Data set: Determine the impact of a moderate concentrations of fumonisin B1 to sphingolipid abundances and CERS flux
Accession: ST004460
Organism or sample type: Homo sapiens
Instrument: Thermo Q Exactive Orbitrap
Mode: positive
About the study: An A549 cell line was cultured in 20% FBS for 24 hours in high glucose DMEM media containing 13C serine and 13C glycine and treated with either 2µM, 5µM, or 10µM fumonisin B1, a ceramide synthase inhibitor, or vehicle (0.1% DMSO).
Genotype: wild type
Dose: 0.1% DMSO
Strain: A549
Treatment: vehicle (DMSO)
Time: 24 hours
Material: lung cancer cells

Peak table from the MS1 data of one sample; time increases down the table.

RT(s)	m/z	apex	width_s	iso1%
809	615.581	1.3e6	6	35
809	918.696	1.2e6	10	67
809	717.713	2.3e5	13	-
809	734.739	2.0e5	10	52
809	689.591	1.5e5	16	-
809	692.656	1.5e5	5	-
810	1501.412	4.4e5	18	-
810	800.654	1.3e6	9	50
810	726.698	1.0e6	15	28
810	876.793	8.6e5	50	-
810	966.756	7.5e5	9	-
810	1498.413	4.0e5	13	102
810	815.639	2.0e5	10	-
810	968.762	1.9e5	8	-
811	1261.145	2.0e5	5	85
811	822.636	2.0e5	9	64
811	940.678	1.6e5	14	-
811	634.641	9.4e5	5	39
811	652.652	1.8e5	5	-
812	632.634	8.0e5	5	57
812	1460.328	3.2e5	5	82
812	1455.373	3.0e5	5	100
812	343.315	2.2e5	6	-
812	331.315	1.9e5	5	-
812	694.518	1.8e5	4	-
812	611.185	1.5e5	13	-
812	652.533	1.3e6	5	42
812	614.577	9.2e5	5	-
812	772.275	7.0e5	5	70
812	1245.174	5.7e5	4	85
812	626.573	5.6e5	6	49
812	591.536	5.5e5	6	44
812	1500.412	5.1e5	18	-
812	1025.838	3.5e5	15	41
812	1502.412	3.0e5	16	-
812	877.797	2.4e5	42	-
812	864.687	1.9e5	5	-
812	1256.191	1.7e5	3	92
812	1448.250	1.5e5	4	98
813	1250.130	1.4e6	4	78
813	630.598	1.0e6	5	-
813	595.560	1.0e6	5	-
813	857.683	6.5e5	8	-
813	394.337	6.5e5	6	31
813	635.553	5.3e5	5	-
813	1300.146	4.5e5	4	74
813	896.701	3.7e5	9	-
813	760.623	3.2e5	7	58
813	629.552	2.9e5	16	-
813	917.744	1.8e5	4	-
813	1295.190	1.8e5	2	-
813	646.582	1.7e6	5	37
813	803.701	6.5e5	6	73
813	702.549	6.4e5	5	44
813	680.613	4.8e5	5	-
813	967.759	4.7e5	10	-
813	1399.310	2.8e5	5	123
813	639.568	2.0e5	3	-
813	685.568	1.7e5	5	-
813	786.629	1.6e5	6	-
814	1024.834	4.1e5	23	-
814	830.711	3.0e5	9	-
814	856.680	1.2e6	8	-
814	840.720	4.5e5	4	-
814	1404.266	3.4e5	6	98
814	838.713	3.4e5	3	-
814	862.703	2.6e5	5	-
814	858.686	2.5e5	7	-
814	663.587	2.2e5	3	-
814	530.528	2.1e5	4	-
814	645.655	2.0e5	10	-
814	806.605	1.9e5	9	-
814	860.695	1.9e5	6	84
814	878.661	1.8e5	10	-
814	1449.325	1.6e5	3	-
815	805.708	8.3e5	7	45
815	944.712	2.4e5	9	-
815	822.710	2.3e5	5	-
815	916.740	1.5e5	14	-
815	784.623	8.1e5	9	54
815	664.697	4.7e5	7	50
815	916.678	3.9e5	8	56
815	827.672	2.9e5	11	-
815	848.721	2.2e5	7	-
815	1451.258	2.0e5	6	111
815	716.620	1.8e5	10	-
815	1502.270	1.7e5	3	97
816	647.671	5.8e5	7	56
816	501.476	4.1e5	10	-
816	793.711	1.7e5	15	-
816	1554.447	1.5e5	7	-
816	824.651	5.5e5	8	44
816	807.673	4.2e5	9	-
816	896.645	3.3e5	10	-
816	821.720	2.5e5	8	-
816	684.650	1.9e5	6	-
816	724.609	1.6e5	20	-
816	1204.315	1.5e5	7	94
817	855.663	1.0e6	6	-
817	853.657	9.0e5	6	65
817	897.648	5.4e5	8	38
817	847.717	4.3e5	7	-
817	874.669	2.5e5	7	-
817	648.619	2.4e5	4	-
817	831.723	2.1e5	5	-
817	778.609	2.0e5	6	-
817	1654.383	1.9e5	4	80
817	788.749	8.5e5	11	19
817	839.187	3.3e5	4	62
817	825.700	2.9e5	9	-
817	789.688	2.3e5	14	-
817	1553.446	1.9e5	7	-
817	853.805	1.7e5	24	-
817	813.771	1.6e5	7	-
817	1245.030	1.6e5	4	135
817	725.532	1.6e5	4	-
817	1289.022	1.5e5	4	-
818	836.771	1.2e6	25	61
818	784.734	9.5e5	10	-
818	500.473	8.7e5	12	-
818	806.670	8.6e5	9	-
818	845.711	3.8e5	6	66
818	714.604	3.0e5	7	59
818	922.661	2.8e5	12	81
818	1630.395	2.5e5	3	117
818	838.184	2.3e5	7	-
818	780.616	2.3e5	4	-
818	1558.401	1.7e5	5	73
818	662.645	1.6e5	4	-
819	634.613	6.3e5	12	40
819	1248.541	3.0e5	4	-
819	1235.042	2.6e5	4	85
819	652.624	2.5e5	5	50
819	808.675	1.6e5	6	-
819	1235.544	1.5e5	5	145
819	784.586	1.5e5	7	-
819	895.641	5.1e5	9	-
819	856.663	2.3e5	3	-
819	830.604	1.8e5	4	-
819	899.646	1.8e5	10	-
819	1026.840	1.5e5	7	-
820	622.614	8.4e5	6	61
820	624.620	7.8e5	6	41
820	808.623	6.8e5	6	57
820	824.698	5.3e5	6	-
820	876.685	4.5e5	8	-
820	646.602	4.4e5	4	40
820	882.696	2.8e5	14	68
820	838.777	2.2e5	23	-
820	846.733	1.5e5	7	-
820	604.603	1.6e6	6	46
820	606.610	1.4e6	5	35
820	718.650	8.9e5	18	57
820	644.596	3.8e5	6	54
820	652.588	1.9e5	10	-
821	826.704	4.6e5	5	40
821	628.552	3.5e5	8	-
821	829.688	2.7e5	14	-
821	834.638	1.9e5	13	-
821	822.579	1.6e5	26	-
821	880.676	1.5e5	2	-
821	537.525	1.3e6	4	39
821	555.535	1.0e6	5	38
821	577.518	8.3e5	6	-
821	851.672	2.8e5	6	-
821	1492.351	2.4e5	7	85
822	863.698	1.3e6	8	52
822	1423.379	3.3e5	6	87
822	840.646	2.6e5	10	-
822	828.684	6.0e5	10	-
822	1445.362	5.3e5	5	107
822	723.606	2.6e5	21	-
822	669.543	1.5e5	15	-
823	1332.322	1.7e6	4	90
823	818.666	1.2e6	8	60
823	693.629	9.9e5	5	57
823	1310.341	8.6e5	4	96
823	866.709	4.6e5	10	-
823	814.688	3.8e5	13	-
823	607.652	3.7e5	5	-
823	852.802	3.2e5	20	-
823	1331.317	2.9e5	4	-
823	334.186	2.4e5	126	-
823	1495.360	2.0e5	5	-
823	618.646	1.6e5	5	-
823	399.251	1.6e5	79	-
823	617.551	1.5e5	7	-
823	676.649	9.5e5	6	-
823	1060.641	2.1e5	10	72
823	393.195	1.6e5	30	-
824	1325.279	3.7e5	4	112
824	1305.304	3.5e5	3	58
824	1303.296	2.1e5	4	99
824	397.147	1.9e5	12	-
824	670.612	2.0e6	6	58
824	1327.285	6.5e5	4	72
824	846.673	3.5e5	4	77
824	906.696	3.3e5	6	46
824	877.688	3.2e5	9	-
824	910.788	3.2e5	11	65
